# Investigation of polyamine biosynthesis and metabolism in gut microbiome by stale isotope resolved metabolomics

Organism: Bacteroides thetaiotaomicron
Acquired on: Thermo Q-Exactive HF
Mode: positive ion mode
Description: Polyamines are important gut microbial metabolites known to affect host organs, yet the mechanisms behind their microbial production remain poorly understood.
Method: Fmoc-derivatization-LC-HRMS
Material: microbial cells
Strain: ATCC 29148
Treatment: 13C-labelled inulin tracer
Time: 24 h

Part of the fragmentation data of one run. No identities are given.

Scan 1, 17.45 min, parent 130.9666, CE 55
strong (>30%): 78.9977 97.0081
medium (5-30%): 60.9873 120.0239
weak (<5%): 71.9300 72.9378 89.9405 99.0037 102.0135 107.9508 122.0196

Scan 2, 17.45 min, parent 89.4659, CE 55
strong (>30%): 68.9528 72.9379 87.0047
medium (5-30%): 55.9352 56.9656 67.9525 77.9995
weak (<5%): 60.9585 70.9426 71.9301 72.0452 86.0070

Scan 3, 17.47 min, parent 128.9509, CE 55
strong (>30%): 97.0081
medium (5-30%): 78.9977 120.0239
weak (<5%): 60.9873 102.0135

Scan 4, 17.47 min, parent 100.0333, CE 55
strong (>30%): 58.0296 69.0342
medium (5-30%): 82.0657 98.0606

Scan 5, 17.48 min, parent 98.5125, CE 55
strong (>30%): 56.9656 68.9529
medium (5-30%): 56.9431 66.0851 72.9380 87.0047 90.9483 96.0101
weak (<5%): 61.0571 66.0471

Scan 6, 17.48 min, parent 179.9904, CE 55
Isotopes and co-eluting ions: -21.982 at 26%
strong (>30%): 174.9851 178.0779
medium (5-30%): 152.0623 153.0701 156.9746
weak (<5%): 151.9082 152.9067

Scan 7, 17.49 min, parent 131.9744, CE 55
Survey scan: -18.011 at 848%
strong (>30%): 97.0082 99.0038 122.0196
medium (5-30%): 60.9872 71.9301 72.9378 78.9977 80.9320 89.9404 90.9038 104.9083 107.9510 120.0239 125.9614

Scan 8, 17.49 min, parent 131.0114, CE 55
strong (>30%): 97.0081
medium (5-30%): 78.9977 120.0239
weak (<5%): 60.9873 71.9300 89.9405 99.0038 102.0135 107.9509 122.0196 125.9612

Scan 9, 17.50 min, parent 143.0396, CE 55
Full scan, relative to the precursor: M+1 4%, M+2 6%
strong (>30%): 78.9977 97.0081 120.0239 138.0343
medium (5-30%): 60.9873 61.0697 102.0136 143.0401

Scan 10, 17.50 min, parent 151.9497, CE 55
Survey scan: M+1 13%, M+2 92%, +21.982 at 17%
strong (>30%): 68.9528 100.0248 105.0038 107.9603 128.0196
medium (5-30%): 70.9426 82.0144 84.9445 86.9933 88.9530 97.0081 100.9393 118.0353 123.0406

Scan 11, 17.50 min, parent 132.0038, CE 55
strong (>30%): 97.0081 99.0038 122.0196
medium (5-30%): 60.9872 71.9301 72.9379 78.9977 89.9406 90.9038 104.9083 107.9508 120.0239 125.9613
weak (<5%): 80.9934

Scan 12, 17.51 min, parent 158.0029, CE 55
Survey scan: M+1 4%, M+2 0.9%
strong (>30%): 78.9977 97.0081 106.9924 125.0027
medium (5-30%): 120.0239 130.0082
weak (<5%): 60.9873 148.0185

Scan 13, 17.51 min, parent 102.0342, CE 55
strong (>30%): 78.9977 97.0081
medium (5-30%): 60.9873

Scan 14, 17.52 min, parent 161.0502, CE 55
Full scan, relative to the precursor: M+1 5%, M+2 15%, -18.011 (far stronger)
strong (>30%): 138.0343
medium (5-30%): 97.0082 120.0240 161.0504
weak (<5%): 78.9978 114.9711

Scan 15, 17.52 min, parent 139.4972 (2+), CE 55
strong (>30%): 98.8980 111.9686 116.9665 116.9721 174.9851
medium (5-30%): 54.9477 57.9356 70.9426 80.9458 88.9530 115.9703 129.9791 155.9004 208.4131

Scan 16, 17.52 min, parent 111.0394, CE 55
strong (>30%): 68.9529 70.9426 88.9531 105.0037
medium (5-30%): 55.0300 65.9705 66.0441 68.9979 86.9934 87.9942 100.0248 106.0045 106.9632 107.0011

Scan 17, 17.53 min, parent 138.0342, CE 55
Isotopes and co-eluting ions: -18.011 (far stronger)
strong (>30%): 51.9080 55.9352 56.9656 61.0461 61.0561 65.8842 95.0496 95.0860 114.9713 115.9703 138.0342

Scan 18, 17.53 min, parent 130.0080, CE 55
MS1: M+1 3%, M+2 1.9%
strong (>30%): 97.0081
medium (5-30%): 60.9873 78.9977 120.0239
weak (<5%): 102.0134

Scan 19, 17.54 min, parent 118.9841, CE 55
strong (>30%): 58.0660 59.0738 68.9528 91.0548 97.0081
medium (5-30%): 78.9977 102.0136
weak (<5%): 60.9854 60.9872 66.0704 72.9380 102.0351 114.9714

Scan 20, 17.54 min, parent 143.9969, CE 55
strong (>30%): 78.9977 84.9602 97.0081 120.0238 121.9663 122.0194 138.0341
medium (5-30%): 59.0863 60.9058 62.9299 77.1050 80.9310 99.8910 120.0039

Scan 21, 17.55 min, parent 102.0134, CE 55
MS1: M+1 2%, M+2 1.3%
strong (>30%): 78.9977 97.0081
medium (5-30%): 60.9873
weak (<5%): 102.0135

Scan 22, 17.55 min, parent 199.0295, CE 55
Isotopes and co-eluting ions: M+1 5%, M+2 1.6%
strong (>30%): 97.0081 125.0028 174.9851
medium (5-30%): 78.9978 106.9924 156.9747 175.9846 176.0134 176.9814
weak (<5%): 74.0972 130.0083 139.0185 148.0188 194.0243

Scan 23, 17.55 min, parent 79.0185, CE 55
strong (>30%): 56.9656
medium (5-30%): 58.5055 60.9874 67.5106 72.9379 76.5159 79.0186
weak (<5%): 60.0452 65.7967 65.9008 65.9363 65.9383 71.3910 79.0220

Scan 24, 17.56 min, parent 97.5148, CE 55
strong (>30%): 56.9657 68.9529 72.9380
medium (5-30%): 55.9353 56.9431 67.9526 86.0070 87.0048 90.9484

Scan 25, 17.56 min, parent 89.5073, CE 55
strong (>30%): 68.9529 72.9379 87.0047
medium (5-30%): 55.9352 56.9656 67.9525 72.0451 77.9995
weak (<5%): 60.9585 71.9301 86.0071

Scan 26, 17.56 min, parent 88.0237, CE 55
strong (>30%): 66.0697 66.9525 67.9525 70.0659

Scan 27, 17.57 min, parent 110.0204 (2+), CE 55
strong (>30%): 68.9529
medium (5-30%): 67.9526 68.4531 68.9830 86.9933 98.4712 100.0250 105.0038 107.4763 116.4814
weak (<5%): 67.0551 123.0141 154.9076 208.2149

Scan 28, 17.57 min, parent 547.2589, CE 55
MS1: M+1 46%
strong (>30%): 65.9491 111.1192 126.1024 179.0859 193.0600 304.8707

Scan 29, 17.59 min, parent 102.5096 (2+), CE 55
strong (>30%): 78.9977 97.0081
medium (5-30%): 60.9873 120.0239

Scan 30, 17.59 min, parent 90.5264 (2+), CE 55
strong (>30%): 68.9528 87.0046 113.9641
medium (5-30%): 56.9657 72.9379 76.5158 96.0099 108.9586 115.9645 131.9744
weak (<5%): 87.5064 98.5126 151.9443 154.9902
